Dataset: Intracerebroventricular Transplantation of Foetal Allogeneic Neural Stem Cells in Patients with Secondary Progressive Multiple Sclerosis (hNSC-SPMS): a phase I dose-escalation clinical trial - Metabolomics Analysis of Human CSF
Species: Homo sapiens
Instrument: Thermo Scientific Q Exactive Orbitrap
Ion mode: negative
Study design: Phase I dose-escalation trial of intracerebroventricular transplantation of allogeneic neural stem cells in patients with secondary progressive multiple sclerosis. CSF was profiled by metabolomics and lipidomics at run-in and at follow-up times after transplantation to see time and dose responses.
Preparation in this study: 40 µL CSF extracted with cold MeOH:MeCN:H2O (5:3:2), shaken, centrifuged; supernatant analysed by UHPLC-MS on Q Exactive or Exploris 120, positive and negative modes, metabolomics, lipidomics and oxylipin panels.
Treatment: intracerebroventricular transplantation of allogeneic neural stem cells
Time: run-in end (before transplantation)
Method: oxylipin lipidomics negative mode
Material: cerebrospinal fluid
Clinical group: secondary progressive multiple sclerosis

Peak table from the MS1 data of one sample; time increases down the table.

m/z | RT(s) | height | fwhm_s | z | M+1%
660.5538 | 40 | 1.8e5 | 2 | - | -
614.7221 | 40 | 1.8e5 | 6 | - | -
412.7180 | 40 | 1.6e5 | 4 | - | -
733.4686 | 40 | 1.4e5 | 2 | - | -
704.5103 | 40 | 1.4e5 | 4 | - | -
795.4205 | 40 | 3.2e5 | 4 | - | -
472.6730 | 40 | 2.9e5 | 5 | - | -
763.4468 | 40 | 2.9e5 | 4 | - | -
683.5203 | 40 | 2.8e5 | 5 | - | -
596.5824 | 40 | 2.6e5 | 5 | - | -
711.5019 | 40 | 2.1e5 | 4 | - | -
400.7382 | 40 | 2.1e5 | 5 | - | -
741.4817 | 40 | 2.1e5 | 4 | - | -
728.6438 | 40 | 2.0e5 | 8 | - | -
593.5647 | 40 | 2.0e5 | 3 | - | -
460.6938 | 40 | 1.5e5 | 5 | - | -
456.6545 | 40 | 2.7e5 | 4 | - | -
707.4853 | 40 | 2.6e5 | 4 | - | -
656.5153 | 40 | 2.5e5 | 4 | - | -
672.5147 | 40 | 2.4e5 | 4 | - | -
258.8325 | 40 | 2.1e5 | 7 | - | -
690.4854 | 40 | 2.0e5 | 4 | - | -
262.7841 | 40 | 1.9e5 | 3 | - | -
392.7065 | 40 | 1.7e5 | 3 | - | -
642.5562 | 40 | 1.7e5 | 3 | - | -
410.7209 | 40 | 1.6e5 | 5 | - | -
768.4379 | 40 | 1.6e5 | 3 | - | -
652.5208 | 40 | 1.5e5 | 3 | - | -
176.0087 | 40 | 1.2e5 | 7 | - | -
340.7367 | 41 | 2.6e5 | 4 | - | -
770.4603 | 41 | 2.6e5 | 3 | 1 | 72
112.9218 | 41 | 2.5e5 | 5 | - | -
638.5185 | 41 | 2.5e5 | 4 | - | -
134.8824 | 41 | 2.4e5 | 5 | - | -
632.5293 | 41 | 2.3e5 | 4 | - | -
682.5238 | 41 | 2.2e5 | 3 | - | -
187.0371 | 41 | 2.2e5 | 6 | - | -
655.5162 | 41 | 2.0e5 | 3 | - | -
312.7971 | 41 | 2.0e5 | 6 | - | -
688.4893 | 41 | 1.9e5 | 2 | - | -
587.5738 | 41 | 1.9e5 | 4 | - | -
244.8093 | 41 | 1.8e5 | 4 | - | -
302.7679 | 41 | 1.7e5 | 2 | - | -
752.4376 | 41 | 1.3e5 | 3 | - | -
269.2615 | 41 | 3.0e5 | 4 | - | -
582.5563 | 41 | 3.0e5 | 4 | - | -
627.5361 | 41 | 2.9e5 | 3 | - | -
612.7251 | 41 | 2.8e5 | 7 | - | -
464.6421 | 41 | 2.8e5 | 4 | - | -
696.4765 | 41 | 2.7e5 | 4 | - | -
530.6312 | 41 | 2.7e5 | 5 | - | -
304.7651 | 41 | 2.6e5 | 4 | - | -
215.3618 | 41 | 2.4e5 | 3 | - | -
271.2639 | 41 | 2.1e5 | 1 | - | -
267.2598 | 41 | 2.0e5 | 1 | - | -
226.8158 | 41 | 2.0e5 | 4 | - | -
799.4399 | 41 | 1.9e5 | 2 | - | -
646.1315 | 41 | 1.9e5 | 7 | - | -
658.5113 | 41 | 1.8e5 | 4 | - | -
597.5577 | 41 | 1.8e5 | 2 | - | -
590.5892 | 41 | 1.7e5 | 5 | - | -
398.6949 | 41 | 1.7e5 | 2 | - | -
732.5578 | 41 | 1.7e5 | 5 | - | -
196.9621 | 41 | 1.5e5 | 2 | - | -
352.7623 | 41 | 1.4e5 | 4 | - | -
685.5402 | 41 | 1.2e5 | 2 | - | -
766.4407 | 41 | 3.3e5 | 4 | - | -
306.7624 | 41 | 2.8e5 | 5 | - | -
767.4379 | 41 | 2.7e5 | 3 | - | -
598.5559 | 41 | 2.7e5 | 3 | 1 | 54
628.5375 | 41 | 2.6e5 | 4 | - | -
404.6865 | 41 | 2.4e5 | 3 | - | -
108.9006 | 41 | 2.3e5 | 5 | - | -
248.8034 | 41 | 2.3e5 | 4 | - | -
316.7910 | 41 | 2.3e5 | 5 | - | -
647.1285 | 41 | 2.0e5 | 7 | - | -
196.0721 | 41 | 1.8e5 | 7 | - | -
674.5999 | 41 | 1.8e5 | 5 | - | -
185.9807 | 41 | 1.8e5 | 4 | - | -
739.4843 | 41 | 1.7e5 | 3 | - | -
645.5327 | 41 | 1.6e5 | 3 | - | -
160.9613 | 41 | 1.5e5 | 3 | - | -
110.9247 | 42 | 3.3e5 | 5 | - | -
692.4821 | 42 | 3.3e5 | 4 | - | -
201.0341 | 42 | 3.2e5 | 6 | - | -
646.5279 | 42 | 3.1e5 | 4 | - | -
185.9932 | 42 | 2.9e5 | 5 | - | -
514.6134 | 42 | 2.6e5 | 4 | - | -
657.5137 | 42 | 2.4e5 | 4 | - | -
254.8985 | 42 | 2.3e5 | 6 | - | -
436.7759 | 42 | 2.2e5 | 4 | - | -
510.6229 | 42 | 2.2e5 | 4 | - | -
706.4852 | 42 | 2.0e5 | 3 | - | -
705.4881 | 42 | 1.9e5 | 3 | - | -
466.6817 | 42 | 1.8e5 | 4 | - | -
592.5875 | 42 | 1.7e5 | 4 | - | -
384.8086 | 42 | 1.7e5 | 2 | - | -
336.8349 | 42 | 1.7e5 | 3 | - | -
730.5626 | 42 | 1.7e5 | 7 | - | -
501.6345 | 42 | 1.4e5 | 4 | - | -
242.8723 | 42 | 1.3e5 | 3 | - | -
684.4946 | 42 | 3.2e5 | 4 | - | -
194.9724 | 42 | 3.2e5 | 5 | - | -
144.9537 | 42 | 2.8e5 | 4 | - | -
237.0018 | 42 | 2.8e5 | 2 | - | -
692.5276 | 42 | 2.7e5 | 5 | - | -
186.9406 | 42 | 2.6e5 | 3 | - | -
254.8381 | 42 | 2.5e5 | 5 | - | -
616.6426 | 42 | 2.5e5 | 6 | - | -
672.6038 | 42 | 2.3e5 | 7 | - | -
248.9783 | 42 | 2.3e5 | 5 | - | -
644.5542 | 42 | 2.2e5 | 6 | - | -
672.6810 | 42 | 2.1e5 | 5 | - | -
346.7275 | 42 | 2.0e5 | 4 | - | -
552.6937 | 42 | 1.9e5 | 4 | - | -
686.4926 | 42 | 1.9e5 | 4 | - | -
708.4818 | 42 | 1.6e5 | 3 | - | -
336.8715 | 42 | 1.6e5 | 2 | - | -
478.7075 | 42 | 1.6e5 | 3 | - | -
162.9769 | 42 | 1.5e5 | 3 | - | -
570.6661 | 42 | 1.4e5 | 2 | - | -
303.0834 | 42 | 1.3e5 | 2 | - | -
614.6461 | 42 | 3.2e5 | 6 | - | -
390.8436 | 42 | 2.9e5 | 7 | - | -
612.6492 | 42 | 2.5e5 | 6 | - | -
247.0436 | 42 | 2.5e5 | 3 | - | -
380.8905 | 42 | 2.3e5 | 7 | - | -
279.0390 | 42 | 2.3e5 | 8 | - | -
162.9947 | 42 | 2.2e5 | 5 | - | -
142.9975 | 42 | 2.2e5 | 3 | - | -
328.9192 | 42 | 2.0e5 | 5 | - | -
566.7164 | 42 | 1.9e5 | 7 | - | -
262.9761 | 42 | 1.9e5 | 7 | - | -
368.8611 | 42 | 1.7e5 | 4 | - | -
195.0504 | 42 | 1.6e5 | 11 | - | -
144.9662 | 42 | 1.6e5 | 3 | - | -
219.0449 | 42 | 1.5e5 | 6 | - | -
480.7049 | 42 | 1.5e5 | 6 | - | -
392.8411 | 42 | 1.4e5 | 2 | - | -
279.8331 | 42 | 1.3e5 | 2 | - | -
175.0135 | 43 | 2.9e5 | 2 | - | -
173.0083 | 43 | 2.7e5 | 8 | - | -
508.7575 | 43 | 2.0e5 | 7 | - | -
564.7192 | 43 | 1.9e5 | 6 | - | -
283.1035 | 43 | 1.7e5 | 2 | - | -
274.9263 | 43 | 1.6e5 | 3 | - | -
115.0388 | 43 | 2.0e5 | 9 | - | -
398.8749 | 43 | 1.3e5 | 2 | - | -
243.0621 | 43 | 3.1e5 | 7 | - | -
650.6334 | 43 | 2.6e5 | 3 | - | -
540.7514 | 43 | 2.6e5 | 2 | - | -
226.9656 | 43 | 2.1e5 | 2 | - | -
149.0445 | 43 | 2.0e5 | 3 | - | -
416.8017 | 43 | 2.0e5 | 3 | - | -
131.0336 | 43 | 2.0e5 | 5 | - | -
132.0555 | 43 | 1.7e5 | 3 | - | -
275.0540 | 43 | 1.7e5 | 7 | - | -
213.0488 | 43 | 1.6e5 | 2 | - | -
340.9165 | 43 | 1.6e5 | 2 | - | -
704.5998 | 43 | 1.6e5 | 2 | - | -
176.8999 | 43 | 1.5e5 | 3 | - | -
422.8364 | 43 | 1.5e5 | 2 | - | -
172.9404 | 43 | 1.3e5 | 2 | - | -
536.6663 | 43 | 9.9e4 | 1 | - | -
216.0117 | 44 | 3.3e5 | 2 | - | -
482.7925 | 44 | 3.3e5 | 2 | - | -
598.7098 | 44 | 3.1e5 | 2 | - | -
586.6836 | 44 | 2.9e5 | 3 | - | -
216.2626 | 44 | 2.7e5 | 2 | - | -
600.7071 | 44 | 2.6e5 | 2 | - | -
271.0171 | 44 | 2.6e5 | 1 | - | -
288.3521 | 44 | 2.6e5 | 2 | - | -
658.6655 | 44 | 2.4e5 | 2 | - | -
150.0663 | 44 | 2.4e5 | 3 | - | -
120.0555 | 44 | 2.3e5 | 5 | - | -
534.7157 | 44 | 2.3e5 | 3 | - | -
542.7486 | 44 | 2.2e5 | 2 | - | -
538.7539 | 44 | 2.0e5 | 2 | - | -
480.7952 | 44 | 2.0e5 | 2 | - | -
596.7125 | 44 | 1.9e5 | 2 | - | -
306.9192 | 44 | 1.8e5 | 2 | - | -
151.0251 | 44 | 1.7e5 | 7 | - | -
476.7572 | 44 | 1.6e5 | 2 | - | -
364.8780 | 44 | 1.6e5 | 2 | - | -
232.8967 | 44 | 1.6e5 | 2 | - | -
163.0239 | 44 | 1.6e5 | 8 | - | -
424.8344 | 44 | 1.5e5 | 2 | - | -
350.8115 | 44 | 1.4e5 | 2 | - | -
136.0505 | 44 | 1.4e5 | 3 | - | -
358.8431 | 44 | 1.4e5 | 2 | - | -
608.7359 | 44 | 1.3e5 | 2 | - | -
124.0504 | 44 | 1.2e5 | 4 | - | -
386.9255 | 44 | 1.0e5 | 2 | - | -
352.7737 | 44 | 1.0e5 | 5 | - | -
764.5541 | 44 | 9.8e4 | 2 | - | -
334.8514 | 44 | 9.5e4 | 2 | - | -
726.6471 | 44 | 9.4e4 | 2 | - | -
656.6684 | 44 | 1.9e5 | 2 | - | -
148.0505 | 44 | 1.8e5 | 4 | - | -
207.0505 | 44 | 1.6e5 | 7 | - | -
